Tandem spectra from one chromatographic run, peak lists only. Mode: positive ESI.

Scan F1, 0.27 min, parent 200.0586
mass/charge | Abundance
54.9848 | 5
56.9640 | 5
71.9491 | 4
98.9703 | 100
116.9791 | 8
139.9951 | 19
158.0019 | 3
158.9874 | 11
159.0234 | 8
176.9980 | 2
177.0326 | 2

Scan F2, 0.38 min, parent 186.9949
mass/charge | Abundance
104.9931 | 100
112.8956 | 19
186.9955 | 25

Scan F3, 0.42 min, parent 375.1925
mass/charge | Abundance
112.8957 | 19
136.9397 | 2
210.8687 | 1
211.0147 | 1
218.9505 | 1
276.9006 | 8
292.8763 | 11
293.0563 | 1
293.1176 | 1
315.0993 | 2
357.2065 | 4
375.1975 | 100

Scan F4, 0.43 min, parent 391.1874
mass/charge | Abundance
112.8972 | 15
136.9412 | 4
149.0234 | 5
195.0597 | 1
210.8732 | 1
211.0120 | 1
218.9428 | 1
226.9852 | 2
292.8764 | 22
293.0155 | 1
293.0627 | 1
308.8489 | 1
331.0302 | 1
331.0788 | 1
337.2579 | 1
355.2653 | 2
373.1912 | 1
373.2755 | 1
391.1877 | 100

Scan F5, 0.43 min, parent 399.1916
mass/charge | Abundance
120.9659 | 2
136.9400 | 100
202.9676 | 4
218.9426 | 57
234.9168 | 17
300.9456 | 63
315.9128 | 1
316.9193 | 41
399.1914 | 43

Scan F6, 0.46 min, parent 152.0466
mass/charge | Abundance
59.0524 | 5
80.0491 | 2
96.0448 | 19
109.0520 | 1
117.0880 | 6
135.0962 | 11
137.0888 | 4
152.0477 | 100

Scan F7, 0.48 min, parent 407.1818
mass/charge | Abundance
94.9303 | 5
105.0706 | 1
121.0643 | 1
123.0759 | 1
136.9764 | 18
144.9263 | 1
160.9030 | 1
180.9666 | 17
207.0400 | 1
211.0364 | 1
226.9879 | 1
287.0663 | 1
303.0544 | 1
309.0986 | 1
309.1225 | 1
347.0884 | 1
347.1425 | 1
347.2202 | 3
390.1865 | 3
407.1808 | 100

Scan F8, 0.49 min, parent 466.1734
mass/charge | Abundance
163.0184 | 2
337.0247 | 34
393.0865 | 100
449.1474 | 89
466.1727 | 25

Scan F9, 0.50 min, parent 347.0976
mass/charge | Abundance
97.0635 | 1
109.0657 | 3
119.0876 | 1
120.9663 | 100
121.0670 | 5
124.0907 | 1
133.0665 | 1
133.0973 | 3
143.0848 | 2
147.1159 | 2
149.1030 | 1
161.1229 | 2
163.1086 | 3
171.1064 | 2
225.1258 | 2
235.1515 | 1
269.1662 | 1
271.1937 | 1
276.2102 | 2
287.0760 | 89
287.1109 | 2
293.1971 | 1
311.2074 | 3
315.1243 | 2
317.2090 | 4
329.2072 | 13
329.2289 | 3
347.0978 | 25

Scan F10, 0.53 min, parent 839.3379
mass/charge | Abundance
425.1348 | 48
453.1660 | 100
839.3359 | 16

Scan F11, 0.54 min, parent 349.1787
mass/charge | Abundance
78.9581 | 4
98.9824 | 2
108.0797 | 1
120.9662 | 1
122.9248 | 3
122.9430 | 1
122.9654 | 10
129.0700 | 1
135.1192 | 2
154.1331 | 3
159.0809 | 2
159.1094 | 2
168.1608 | 2
179.0907 | 2
195.1355 | 1
211.1273 | 3
278.2241 | 2
287.0820 | 18
289.0768 | 10
289.1453 | 3
289.1837 | 3
296.2224 | 5
331.2156 | 3
331.2444 | 4
332.2284 | 3
332.2411 | 7
349.1790 | 100

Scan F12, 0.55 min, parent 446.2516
mass/charge | Abundance
59.0626 | 100
59.0899 | 4
60.0655 | 23
105.0660 | 3
105.0739 | 3
111.0475 | 3
117.0663 | 2
119.0491 | 3
119.0863 | 21
129.0567 | 4
133.0649 | 8
135.0763 | 4
135.0864 | 3
147.0692 | 10
189.0772 | 6
195.0481 | 3
203.1750 | 6
214.0152 | 4
295.1130 | 11
325.1096 | 5
326.1354 | 7
387.1821 | 6
415.1791 | 8
415.2177 | 12
428.1245 | 8
429.1907 | 75
429.2190 | 4

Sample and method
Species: Rattus norvegicus
Study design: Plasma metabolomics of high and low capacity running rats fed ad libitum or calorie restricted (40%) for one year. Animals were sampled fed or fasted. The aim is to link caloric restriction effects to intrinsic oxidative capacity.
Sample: genotype: low capacity runner; material: plasma; time: 52 weeks of diet; method: reversed phase LC-QTOF; treatment: ad libitum feeding; feeding state: Fast
Study: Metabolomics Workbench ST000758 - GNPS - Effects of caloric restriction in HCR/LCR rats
